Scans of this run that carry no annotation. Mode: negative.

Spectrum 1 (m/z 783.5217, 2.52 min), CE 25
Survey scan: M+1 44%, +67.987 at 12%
Strong	279.2327 / 715.5344
Weak	228.8151 / 280.2371 / 783.5257

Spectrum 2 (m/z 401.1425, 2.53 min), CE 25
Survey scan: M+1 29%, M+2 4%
Strong	99.9246 / 115.9196 / 116.9274 / 401.1424
Medium	100.9324 / 397.1100
Weak	253.0170 / 266.0250 / 293.0470 / 383.1318

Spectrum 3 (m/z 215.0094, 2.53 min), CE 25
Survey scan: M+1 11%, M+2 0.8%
Strong	215.0092
Weak	214.9705 / 215.0486 / 215.0584 / 215.1277

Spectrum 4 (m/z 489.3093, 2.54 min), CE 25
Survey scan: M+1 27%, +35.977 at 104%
Strong	489.3129
Medium	243.1133 / 283.1087 / 342.2439
Weak	123.9347 / 160.9643 / 241.0984 / 281.2480 / 301.2239 / 340.2289

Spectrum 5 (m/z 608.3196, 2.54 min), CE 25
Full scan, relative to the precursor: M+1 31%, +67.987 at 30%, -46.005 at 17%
Strong	112.9846
Medium	227.2362 / 279.2308 / 298.0006 / 301.2155 / 341.9550 / 476.2762 / 545.5070 / 562.2452
Weak	269.2627

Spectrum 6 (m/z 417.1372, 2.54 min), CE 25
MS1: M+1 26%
Strong	99.9248 / 115.9194 / 116.9274 / 399.1258 / 417.1396
Medium	91.0196 / 281.2483 / 301.2259 / 349.1275 / 413.1053

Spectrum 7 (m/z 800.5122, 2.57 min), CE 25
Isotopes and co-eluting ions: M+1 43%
Strong	279.2321 / 800.5132
Medium	715.5378
Weak	82.0243 / 298.0350 / 301.2257 / 358.0242 / 407.1768 / 528.4776

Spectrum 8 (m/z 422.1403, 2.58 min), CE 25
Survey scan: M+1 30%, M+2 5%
Strong	99.9246 / 115.9197 / 144.9225 / 377.1423
Medium	116.9274
Weak	100.9324 / 120.8965 / 337.0714 / 359.1314 / 391.1212

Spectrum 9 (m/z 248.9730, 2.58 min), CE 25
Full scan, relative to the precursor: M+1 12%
Strong	248.9729
Weak	112.9846 / 180.9118

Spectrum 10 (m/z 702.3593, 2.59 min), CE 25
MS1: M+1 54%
Strong	99.9248 / 401.1434
Medium	112.9845 / 115.9198 / 116.9277 / 505.1039
Weak	144.9194 / 301.2263 / 316.1672 / 415.1223

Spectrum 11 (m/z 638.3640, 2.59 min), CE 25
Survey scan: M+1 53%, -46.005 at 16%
Strong	360.1392 / 638.3659
Medium	99.9250 / 277.2167 / 393.1370
Weak	115.9195 / 126.0151 / 301.2214 / 342.1307 / 375.1246

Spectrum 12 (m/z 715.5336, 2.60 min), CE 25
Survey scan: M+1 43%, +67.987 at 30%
Strong	279.2326
Medium	715.5338
Weak	227.1472 / 280.2352

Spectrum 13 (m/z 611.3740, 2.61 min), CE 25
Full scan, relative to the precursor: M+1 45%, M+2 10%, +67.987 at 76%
Strong	115.9196 / 158.9748
Medium	135.8367 / 301.2356 / 372.2939 / 479.2988

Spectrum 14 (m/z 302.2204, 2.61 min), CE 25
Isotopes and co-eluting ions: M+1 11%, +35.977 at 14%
Strong	302.2203
Medium	226.0422 / 228.0953 / 233.9939 / 258.2305
Weak	110.9371 / 126.0942 / 144.9044 / 195.0231 / 204.1818

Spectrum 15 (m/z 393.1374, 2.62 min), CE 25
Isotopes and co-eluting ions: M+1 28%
Strong	393.1382
Medium	115.9199 / 361.1468 / 375.1280
Weak	99.9249 / 116.9281 / 357.1167

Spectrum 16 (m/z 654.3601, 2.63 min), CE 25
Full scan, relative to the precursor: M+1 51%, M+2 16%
Strong	377.1425
Medium	99.9247 / 116.9275
Weak	115.9197 / 308.0742 / 359.1309 / 373.1108 / 391.1227

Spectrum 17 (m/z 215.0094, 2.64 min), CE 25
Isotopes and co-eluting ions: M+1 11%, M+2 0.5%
Strong	215.0093
Weak	214.9609 / 214.9703 / 215.0482 / 215.0586 / 215.1275

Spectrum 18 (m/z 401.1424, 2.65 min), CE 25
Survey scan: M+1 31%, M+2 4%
Strong	99.9247 / 115.9196 / 116.9275 / 401.1426
Medium	397.1100
Weak	100.9322 / 164.0705 / 253.0173 / 266.0257 / 383.1330

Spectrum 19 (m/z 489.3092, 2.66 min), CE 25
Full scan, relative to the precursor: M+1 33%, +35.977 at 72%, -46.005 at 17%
Strong	489.3135
Medium	210.9486 / 243.1141 / 281.2480 / 283.1091 / 461.1812
Weak	228.9594 / 295.2641 / 301.2270 / 342.2426

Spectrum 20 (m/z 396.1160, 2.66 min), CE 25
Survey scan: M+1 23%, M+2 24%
Strong	99.9246 / 118.8986 / 360.1393 / 396.1150
Medium	115.9197 / 176.9138 / 352.1733
Weak	260.7751

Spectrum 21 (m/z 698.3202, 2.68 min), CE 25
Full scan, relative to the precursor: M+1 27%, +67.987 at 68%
Strong	174.9553
Medium	146.9606
Weak	118.9650 / 144.9082 / 301.2267

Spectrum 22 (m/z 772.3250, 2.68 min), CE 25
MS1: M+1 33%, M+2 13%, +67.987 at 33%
Strong	112.9846
Medium	180.9726 / 248.9603 / 301.2214
Weak	144.8898 / 491.0926

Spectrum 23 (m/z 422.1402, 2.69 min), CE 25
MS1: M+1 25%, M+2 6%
Strong	99.9247 / 115.9196 / 144.9226 / 377.1420
Medium	116.9273
Weak	100.9327 / 113.8806 / 131.8572 / 333.8677 / 378.1611

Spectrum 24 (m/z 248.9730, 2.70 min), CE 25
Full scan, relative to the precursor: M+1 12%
Strong	248.9729
Weak	112.9847

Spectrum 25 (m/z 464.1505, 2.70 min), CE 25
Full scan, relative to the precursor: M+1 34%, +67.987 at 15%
Strong	99.9248 / 115.9199 / 116.9278 / 144.9226 / 175.9409 / 301.2150 / 408.1622 / 420.1621 / 451.1402 / 464.1473

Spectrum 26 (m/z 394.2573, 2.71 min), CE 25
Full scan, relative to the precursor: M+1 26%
Strong	326.2698
Medium	88.0393
Weak	100.0844 / 115.9196 / 299.8710 / 301.2231 / 372.3329 / 394.2590

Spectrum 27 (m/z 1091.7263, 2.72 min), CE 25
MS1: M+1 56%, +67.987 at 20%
Strong	283.2641 / 508.3405
Weak	224.0689 / 568.3635

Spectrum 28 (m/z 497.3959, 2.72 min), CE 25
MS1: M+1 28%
Strong	170.1177 / 280.2650 / 301.2147
Medium	217.0552 / 247.1155 / 350.9337

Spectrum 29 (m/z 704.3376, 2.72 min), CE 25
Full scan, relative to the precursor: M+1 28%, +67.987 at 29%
Strong	112.9847 / 377.1429
Medium	99.9247 / 115.9198 / 116.9276 / 180.9726 / 427.1586
Weak	227.9485 / 301.2272 / 391.1226

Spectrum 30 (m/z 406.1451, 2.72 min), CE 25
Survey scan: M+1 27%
Strong	99.9245 / 116.9278 / 338.2706
Medium	122.8874 / 301.2104 / 301.2410 / 360.1359

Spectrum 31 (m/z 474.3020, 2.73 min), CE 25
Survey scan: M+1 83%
Strong	279.2330
Medium	164.0709
Weak	144.9048 / 196.0380 / 214.0475 / 301.2359 / 309.8257 / 466.9240

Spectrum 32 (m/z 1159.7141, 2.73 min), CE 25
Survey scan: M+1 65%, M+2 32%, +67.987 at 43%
Strong	112.9846
Medium	508.3422
Weak	168.0575 / 227.9086 / 245.0610 / 283.2641 / 301.2224 / 529.1046 / 598.0743 / 883.2986

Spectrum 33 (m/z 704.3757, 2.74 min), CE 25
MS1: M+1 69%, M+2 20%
Strong	112.9846 / 377.1426
Medium	99.9248 / 115.9198 / 427.1587
Weak	116.9276 / 180.9724 / 226.7450 / 391.1224 / 508.3414

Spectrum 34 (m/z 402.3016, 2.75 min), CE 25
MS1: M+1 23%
Strong	116.0706 / 402.3012
Medium	88.0393
Weak	99.9245 / 116.9277 / 131.1282 / 301.2065 / 301.2414

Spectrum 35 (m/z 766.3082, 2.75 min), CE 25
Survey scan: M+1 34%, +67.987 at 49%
Strong	174.9555
Medium	242.9436 / 303.2322
Weak	146.9605 / 167.1957 / 204.0829 / 301.2085 / 301.2430 / 578.4826

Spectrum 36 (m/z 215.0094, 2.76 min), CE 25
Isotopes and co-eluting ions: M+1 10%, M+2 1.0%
Strong	215.0094
Weak	214.9600 / 215.0486 / 215.0580 / 215.1276

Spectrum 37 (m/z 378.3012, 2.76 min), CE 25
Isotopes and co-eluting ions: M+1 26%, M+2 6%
Strong	116.0707 / 378.3013
Medium	99.9248
Weak	100.9247 / 114.0914 / 115.9193 / 116.9275 / 117.9274 / 334.3120

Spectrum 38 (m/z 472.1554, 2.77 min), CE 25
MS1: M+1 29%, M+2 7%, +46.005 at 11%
Strong	99.9247 / 115.9198 / 144.9224 / 427.1573
Medium	116.9273 / 426.3031 / 428.1772
Weak	100.9324 / 228.8035 / 382.1718

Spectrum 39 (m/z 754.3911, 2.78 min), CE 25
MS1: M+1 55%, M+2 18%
Strong	99.9247 / 115.9197 / 427.1581
Medium	116.9276 / 409.1484 / 423.1268
Weak	100.9326 / 239.0012 / 252.0087 / 441.1366

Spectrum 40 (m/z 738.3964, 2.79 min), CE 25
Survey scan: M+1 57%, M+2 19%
Strong	99.9247 / 115.9197 / 410.1555 / 738.3962
Medium	116.9275 / 374.1341 / 392.1472 / 406.1236 / 411.1624 / 424.1356

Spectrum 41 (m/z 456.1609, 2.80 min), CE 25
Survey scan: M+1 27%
Strong	99.9248 / 115.9194 / 116.9276
Weak	301.2161 / 329.2238 / 332.3611 / 408.1400 / 415.2283 / 426.1503 / 456.1587

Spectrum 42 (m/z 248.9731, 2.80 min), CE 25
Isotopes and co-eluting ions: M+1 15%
Strong	248.9730
Weak	112.9848

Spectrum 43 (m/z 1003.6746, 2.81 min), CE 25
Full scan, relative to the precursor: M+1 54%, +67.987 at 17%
Strong	283.2642 / 480.3095
Weak	196.0376

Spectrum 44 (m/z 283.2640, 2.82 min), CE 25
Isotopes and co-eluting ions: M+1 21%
Strong	283.2677
Weak	104.1193 / 177.1651 / 191.1802 / 228.0681 / 239.2003 / 265.1809

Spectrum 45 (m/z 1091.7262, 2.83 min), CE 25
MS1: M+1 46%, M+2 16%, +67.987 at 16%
Strong	283.2641 / 508.3406
Weak	224.0685 / 568.3621

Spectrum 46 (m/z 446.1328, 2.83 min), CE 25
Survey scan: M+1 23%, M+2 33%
Strong	118.8988
Medium	446.1328
Weak	99.9245 / 115.9198 / 116.9274 / 134.8937 / 150.8890 / 301.2318 / 378.3004 / 410.1573

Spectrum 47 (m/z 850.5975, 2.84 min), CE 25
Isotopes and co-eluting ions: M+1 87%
Strong	283.2684 / 327.2326 / 508.3424
Medium	178.8337 / 278.1028 / 790.5408
Weak	105.8700 / 144.9046 / 224.0679 / 394.4242

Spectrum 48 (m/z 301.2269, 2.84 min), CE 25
Strong	227.7489 / 257.2273 / 259.1549

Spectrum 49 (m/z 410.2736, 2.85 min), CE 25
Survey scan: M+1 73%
Strong	148.0434 / 410.2773
Medium	362.2704
Weak	99.9251 / 115.9196 / 116.9198 / 162.1259 / 227.7587 / 301.2065 / 318.2798

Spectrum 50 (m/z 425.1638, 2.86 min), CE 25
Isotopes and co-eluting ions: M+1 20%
Strong	97.9302 / 113.9252 / 114.9330 / 425.1642
Medium	98.9383 / 421.1297
Weak	140.9486 / 218.9963 / 237.0072 / 407.1526

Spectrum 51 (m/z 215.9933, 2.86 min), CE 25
Strong	215.9929
Weak	144.0075

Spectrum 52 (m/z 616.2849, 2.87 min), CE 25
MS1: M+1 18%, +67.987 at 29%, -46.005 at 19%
Strong	283.2644 / 480.3097
Medium	196.0376 / 548.2894
Weak	112.9842 / 137.0680 / 216.2518 / 557.8285 / 580.1982 / 583.3060

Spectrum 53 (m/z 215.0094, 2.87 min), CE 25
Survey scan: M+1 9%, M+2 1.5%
Strong	215.0094
Weak	214.9599 / 215.0482 / 215.0574 / 215.1274

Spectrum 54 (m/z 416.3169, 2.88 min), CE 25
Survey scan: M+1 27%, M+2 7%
Strong	130.0864 / 416.3172
Weak	128.1072

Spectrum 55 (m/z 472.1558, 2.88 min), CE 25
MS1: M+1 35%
Strong	99.9247 / 115.9197 / 144.9224
Medium	427.1577
Weak	100.9326 / 116.9276 / 228.2764 / 409.1491 / 423.1268 / 426.3004

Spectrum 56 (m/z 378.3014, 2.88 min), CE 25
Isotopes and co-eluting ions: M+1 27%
Strong	116.0707 / 378.3015
Weak	76.0113 / 99.9247 / 116.9280 / 166.0534 / 301.2224 / 334.3110

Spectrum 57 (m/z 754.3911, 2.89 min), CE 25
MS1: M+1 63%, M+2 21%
Strong	99.9247 / 115.9197 / 427.1580
Medium	116.9275 / 409.1478 / 423.1265
Weak	100.9326 / 142.9432 / 239.0015 / 441.1370

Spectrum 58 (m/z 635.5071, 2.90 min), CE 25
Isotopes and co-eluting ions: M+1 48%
Strong	255.2327 / 635.5076
Weak	226.7585 / 256.2363 / 301.2023

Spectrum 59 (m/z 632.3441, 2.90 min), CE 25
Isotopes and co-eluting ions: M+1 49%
Strong	283.2637 / 325.9955 / 564.2622
Medium	196.0374 / 413.2210 / 480.3065
Weak	301.2299 / 303.2315 / 520.4148 / 584.5084

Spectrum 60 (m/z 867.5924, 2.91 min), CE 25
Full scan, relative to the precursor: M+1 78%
Strong	283.2641 / 480.3091
Weak	196.0376 / 253.1265 / 276.0778 / 337.0482 / 345.3064

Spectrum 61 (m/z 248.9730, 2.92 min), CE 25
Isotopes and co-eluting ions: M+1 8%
Strong	248.9730
Weak	249.0345 / 249.1492

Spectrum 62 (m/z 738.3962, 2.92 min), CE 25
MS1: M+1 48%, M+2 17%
Strong	99.9248 / 115.9197 / 410.1557 / 738.3949
Medium	116.9276 / 374.1360 / 406.1253 / 411.1641 / 424.1337
Weak	392.1446

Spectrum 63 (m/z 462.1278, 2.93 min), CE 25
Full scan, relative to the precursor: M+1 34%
Strong	99.9248 / 115.9200 / 134.8935 / 140.0117 / 148.0432 / 196.0380 / 265.2546 / 301.2213 / 414.3009 / 427.1624

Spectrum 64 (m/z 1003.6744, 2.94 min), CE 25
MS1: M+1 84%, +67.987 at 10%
Strong	283.2641 / 480.3094
Weak	196.0373

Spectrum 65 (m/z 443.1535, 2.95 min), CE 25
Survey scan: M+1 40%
Strong	99.9247 / 115.9197 / 116.9274
Medium	113.0229 / 375.1416 / 411.1634 / 425.1419
Weak	130.0863 / 407.1328 / 443.1508

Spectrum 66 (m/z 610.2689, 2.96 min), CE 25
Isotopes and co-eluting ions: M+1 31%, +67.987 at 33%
Strong	298.0007 / 564.2625
Medium	196.0368
Weak	164.9267 / 223.9646 / 279.9903 / 281.2493 / 403.1927 / 478.2923 / 518.2568

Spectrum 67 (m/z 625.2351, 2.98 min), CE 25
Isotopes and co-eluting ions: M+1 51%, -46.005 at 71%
Strong	227.9772 / 227.9988 / 233.7616 / 259.2761 / 301.2124 / 579.2310

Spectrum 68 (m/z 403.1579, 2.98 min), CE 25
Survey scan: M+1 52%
Strong	99.9248 / 115.9197 / 116.9276 / 403.1585
Medium	385.1479
Weak	100.9328 / 253.0172 / 266.0249 / 292.0411 / 399.1268

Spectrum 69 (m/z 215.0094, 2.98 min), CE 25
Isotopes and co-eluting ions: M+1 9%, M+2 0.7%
Strong	215.0093
Weak	214.9610 / 215.0482 / 215.0583 / 215.1276

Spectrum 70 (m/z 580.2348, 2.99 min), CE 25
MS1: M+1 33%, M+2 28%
Strong	580.2352
Medium	78.9580 / 141.9590 / 152.9950 / 196.8948 / 283.2656 / 520.1942 / 536.2473 / 544.2111 / 562.2246

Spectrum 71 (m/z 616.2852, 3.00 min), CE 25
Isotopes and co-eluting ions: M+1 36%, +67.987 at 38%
Strong	283.2640 / 480.3097
Medium	548.2894
Weak	112.9844 / 196.0371 / 264.0127 / 301.2140 / 310.0172 / 480.3901 / 580.1998

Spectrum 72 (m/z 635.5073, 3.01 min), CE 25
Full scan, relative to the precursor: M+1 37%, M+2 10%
Strong	635.5073
Medium	255.2328
Weak	158.8720 / 256.2351 / 281.2484 / 379.2664

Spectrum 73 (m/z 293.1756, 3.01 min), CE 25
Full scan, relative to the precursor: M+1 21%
Strong	221.1543 / 236.1051 / 293.1784
Medium	220.1463
Weak	96.9588 / 193.1591 / 221.1293 / 249.1860

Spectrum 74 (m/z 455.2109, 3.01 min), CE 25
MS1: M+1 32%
Strong	99.9247 / 115.9197 / 116.9276 / 172.9541
Medium	117.9354 / 118.9356
Weak	100.9246 / 100.9324 / 171.9456 / 281.2482

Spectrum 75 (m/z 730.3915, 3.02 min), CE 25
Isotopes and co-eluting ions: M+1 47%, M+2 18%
Strong	99.9247 / 115.9198 / 116.9277 / 403.1582 / 427.1580
Medium	227.1242 / 409.1474
Weak	100.9326 / 385.1488 / 417.1378

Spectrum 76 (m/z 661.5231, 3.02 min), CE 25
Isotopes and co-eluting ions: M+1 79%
Strong	281.2486 / 661.5234
Weak	281.2121 / 281.2845 / 282.2520 / 301.2036 / 301.2374

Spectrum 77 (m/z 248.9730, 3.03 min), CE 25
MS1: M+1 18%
Strong	248.9729
Weak	112.9846

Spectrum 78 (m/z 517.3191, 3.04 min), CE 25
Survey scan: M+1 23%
Strong	255.2328 / 517.3192
Medium	113.0233 / 397.2792 / 427.2886 / 457.2988
Weak	117.0355 / 162.8927 / 187.0409 / 201.0576

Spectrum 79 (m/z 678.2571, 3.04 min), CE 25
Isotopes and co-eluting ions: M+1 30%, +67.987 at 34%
Strong	564.2625
Medium	325.9957 / 413.2210 / 632.2523
Weak	196.0370 / 236.9480 / 279.9902 / 298.0002 / 304.9356 / 365.9871

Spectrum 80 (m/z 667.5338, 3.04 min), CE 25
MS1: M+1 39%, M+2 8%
Strong	255.2326 / 667.5335
Weak	256.2360

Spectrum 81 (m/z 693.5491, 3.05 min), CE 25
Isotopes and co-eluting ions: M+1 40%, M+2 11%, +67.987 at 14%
Strong	281.2484
Medium	255.2328 / 693.5493
Weak	282.2516

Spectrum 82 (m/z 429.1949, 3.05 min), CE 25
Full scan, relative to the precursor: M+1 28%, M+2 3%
Strong	115.9197
Medium	172.9539 / 429.1966
Weak	99.9246 / 100.9323 / 116.9276 / 355.1572 / 381.1728

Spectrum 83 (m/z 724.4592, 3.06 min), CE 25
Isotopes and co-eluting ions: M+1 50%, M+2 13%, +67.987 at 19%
Strong	724.4589
Medium	99.9247 / 255.2327 / 651.4321
Weak	157.9670 / 358.1815 / 396.1974 / 412.1923 / 414.2081 / 438.2081

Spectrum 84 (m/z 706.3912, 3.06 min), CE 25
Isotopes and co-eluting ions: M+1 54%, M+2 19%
Strong	403.1580
Medium	99.9246 / 115.9197 / 116.9275
Weak	253.0179 / 266.0251 / 292.0411 / 385.1479 / 399.1267 / 417.1376

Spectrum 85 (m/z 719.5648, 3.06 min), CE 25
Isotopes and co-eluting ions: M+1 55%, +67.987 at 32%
Strong	281.2484
Weak	282.2515 / 719.5659

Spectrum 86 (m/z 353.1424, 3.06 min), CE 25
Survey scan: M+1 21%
Strong	353.1427
Medium	99.9247 / 116.9275
Weak	88.0393 / 100.9324 / 115.9196 / 117.9350 / 281.2410 / 309.1504 / 341.1425

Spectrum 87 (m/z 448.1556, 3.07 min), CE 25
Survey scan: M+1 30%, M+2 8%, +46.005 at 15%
Strong	99.9247 / 115.9197 / 144.9223 / 403.1584
Medium	100.9326 / 227.1950 / 358.1694 / 404.1784
Weak	116.9277 / 301.2277

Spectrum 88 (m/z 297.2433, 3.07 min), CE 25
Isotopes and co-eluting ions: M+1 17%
Strong	297.2434
Weak	251.2377

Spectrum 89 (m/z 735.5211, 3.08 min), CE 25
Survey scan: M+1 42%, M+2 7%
Strong	255.2328 / 667.5338
Weak	256.2357 / 735.5242

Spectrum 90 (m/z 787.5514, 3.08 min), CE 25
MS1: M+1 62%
Strong	281.2484
Medium	719.5641
Weak	255.2330 / 282.2519 / 301.2216 / 531.1873

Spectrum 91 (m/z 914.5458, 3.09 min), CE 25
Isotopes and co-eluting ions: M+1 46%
Strong	914.5441
Weak	164.0708 / 259.1410 / 301.2124 / 301.2461 / 359.2697 / 363.2101 / 424.2233 / 488.3294 / 506.3377

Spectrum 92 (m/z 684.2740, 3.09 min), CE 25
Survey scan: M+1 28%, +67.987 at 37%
Strong	283.2643 / 480.3096
Medium	112.9847 / 548.2935
Weak	196.0375 / 264.0251 / 351.2526 / 480.3909 / 502.2930 / 605.1617

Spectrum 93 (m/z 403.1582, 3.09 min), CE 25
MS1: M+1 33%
Strong	99.9247 / 115.9197 / 116.9275 / 403.1581
Medium	100.9325 / 253.0172 / 385.1465
Weak	266.0252 / 292.0393 / 399.1266

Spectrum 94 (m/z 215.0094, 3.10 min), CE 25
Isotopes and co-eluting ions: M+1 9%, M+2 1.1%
Strong	215.0093
Weak	214.9599 / 215.0480 / 215.0577 / 215.1273

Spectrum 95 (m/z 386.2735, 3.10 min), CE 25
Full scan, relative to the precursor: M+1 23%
Strong	148.0428 / 386.2754
Medium	338.2699
Weak	280.2632 / 294.2809 / 342.2855

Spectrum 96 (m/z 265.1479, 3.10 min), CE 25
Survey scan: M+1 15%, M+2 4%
Strong	265.1477
Weak	96.9590

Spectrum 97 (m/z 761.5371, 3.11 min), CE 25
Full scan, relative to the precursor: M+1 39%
Strong	281.2484 / 693.5491
Medium	255.2326
Weak	282.2514 / 761.5284

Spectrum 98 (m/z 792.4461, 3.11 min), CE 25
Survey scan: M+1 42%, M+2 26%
Strong	724.4592
Medium	255.2321
Weak	99.9248 / 157.9669 / 396.1972 / 412.1921 / 414.2081 / 468.2199 / 651.4320 / 724.6121

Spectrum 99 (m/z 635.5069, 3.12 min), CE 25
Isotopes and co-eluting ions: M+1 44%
Strong	635.5069
Medium	255.2326
Weak	135.0765 / 171.1031 / 256.2356 / 281.2486 / 283.2642 / 301.2442 / 379.2675 / 402.8024

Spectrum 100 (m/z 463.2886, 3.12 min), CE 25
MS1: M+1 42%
Strong	463.2885
Weak	96.9587 / 160.8917 / 174.9551 / 227.0511 / 242.9427 / 283.2627 / 327.2370 / 334.0087 / 411.4054

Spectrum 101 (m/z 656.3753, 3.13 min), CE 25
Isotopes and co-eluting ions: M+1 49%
Strong	353.1421 / 403.1576
Medium	99.9246 / 112.9848 / 115.9198 / 116.9278 / 227.8544 / 255.2330
Weak	452.2816 / 544.2396

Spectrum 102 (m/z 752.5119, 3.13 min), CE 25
Strong	255.2326 / 480.3095 / 548.2944 / 667.5309 / 752.5014
Medium	112.9846 / 256.2363 / 283.2637 / 301.2268
Weak	281.2471

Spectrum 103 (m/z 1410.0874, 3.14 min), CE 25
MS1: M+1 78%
Strong	255.2330 / 281.2486
Medium	667.5381 / 693.5491 / 719.5675
Weak	256.2334 / 282.2527 / 301.2155 / 694.5484 / 1410.1035

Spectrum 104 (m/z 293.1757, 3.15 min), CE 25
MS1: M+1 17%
Strong	221.1543 / 236.1051 / 293.1783
Medium	220.1466
Weak	96.9589 / 193.1595 / 221.1796 / 236.0775 / 249.1857

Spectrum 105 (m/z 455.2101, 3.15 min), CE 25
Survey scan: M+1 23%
Strong	115.9197 / 116.9276 / 172.9542
Medium	99.9247 / 117.9354
Weak	100.9245 / 100.9323 / 118.9352 / 281.2477 / 301.2182

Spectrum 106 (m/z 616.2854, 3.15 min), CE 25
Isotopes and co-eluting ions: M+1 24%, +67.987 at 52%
Strong	283.2643 / 480.3096 / 548.2864
Weak	112.9847 / 196.0372 / 264.0131 / 301.2063 / 310.0195 / 480.3892 / 502.2812

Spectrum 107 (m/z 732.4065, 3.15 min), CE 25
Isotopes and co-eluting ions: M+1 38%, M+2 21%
Strong	99.9247 / 115.9196 / 403.1585 / 429.1736
Medium	116.9274 / 425.1432
Weak	301.2158 / 385.1482 / 417.1388 / 443.1533

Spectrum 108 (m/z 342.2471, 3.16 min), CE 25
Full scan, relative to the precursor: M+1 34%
Strong	75.0074 / 301.2175 / 312.2548
Medium	264.9739

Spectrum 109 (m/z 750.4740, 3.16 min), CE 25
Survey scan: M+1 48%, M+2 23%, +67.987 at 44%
Strong	750.4786
Medium	99.9245 / 255.2324 / 281.2484 / 677.4487
Weak	157.9670 / 303.2300 / 384.1996 / 412.1913 / 422.2129

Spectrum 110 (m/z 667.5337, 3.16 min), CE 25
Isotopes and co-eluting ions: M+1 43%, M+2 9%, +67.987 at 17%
Strong	255.2326 / 667.5334
Weak	256.2356

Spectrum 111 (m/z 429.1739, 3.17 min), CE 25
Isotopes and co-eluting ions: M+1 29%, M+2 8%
Strong	99.9247 / 115.9197 / 116.9275 / 429.1735
Medium	172.9538 / 425.1429
Weak	100.9322 / 280.0402 / 281.0482 / 294.0564

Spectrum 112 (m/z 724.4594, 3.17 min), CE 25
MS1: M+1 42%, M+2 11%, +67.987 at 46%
Strong	724.4591
Medium	99.9246 / 255.2325 / 651.4318
Weak	115.9195 / 157.9668 / 301.2299 / 358.1813 / 412.1909 / 414.2084

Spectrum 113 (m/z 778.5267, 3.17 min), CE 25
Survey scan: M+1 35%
Strong	255.2326 / 281.2482 / 693.5510 / 778.5280
Medium	282.2521 / 689.4194
Weak	84.9940 / 301.2095 / 703.9053 / 718.5369

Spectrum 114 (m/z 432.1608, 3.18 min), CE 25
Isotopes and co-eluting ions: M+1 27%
Strong	99.9247 / 100.9249 / 101.9229 / 115.9197 / 116.9274 / 301.2173 / 402.1452
Medium	138.1010 / 214.8387

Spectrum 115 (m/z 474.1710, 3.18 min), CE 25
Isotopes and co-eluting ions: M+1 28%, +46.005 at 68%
Strong	99.9246 / 115.9199 / 144.9228 / 190.9637 / 429.1741 / 430.1944
Medium	161.8940 / 384.1879 / 401.1599 / 429.1115

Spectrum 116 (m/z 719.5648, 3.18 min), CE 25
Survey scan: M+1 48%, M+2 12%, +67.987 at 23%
Strong	281.2483
Medium	719.5649
Weak	282.2515

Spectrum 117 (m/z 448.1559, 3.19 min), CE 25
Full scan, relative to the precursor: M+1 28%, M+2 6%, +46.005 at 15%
Strong	99.9247 / 115.9196 / 144.9223 / 403.1592
Medium	116.9273 / 118.8989 / 404.1764
Weak	100.9325 / 174.9549 / 301.2116

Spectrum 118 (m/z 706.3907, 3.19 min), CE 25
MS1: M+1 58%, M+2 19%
Strong	403.1578
Medium	99.9247 / 115.9195 / 116.9275 / 417.1369
Weak	235.0060 / 253.0168 / 266.0251 / 385.1490 / 399.1277

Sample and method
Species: Mus musculus
Acquired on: Thermo Q Exactive Plus Orbitrap
Material: liver
Treatment: 24 h fasting, no NAC
Genotype: wild type
Method: negative mode, reversed phase C18
Sample: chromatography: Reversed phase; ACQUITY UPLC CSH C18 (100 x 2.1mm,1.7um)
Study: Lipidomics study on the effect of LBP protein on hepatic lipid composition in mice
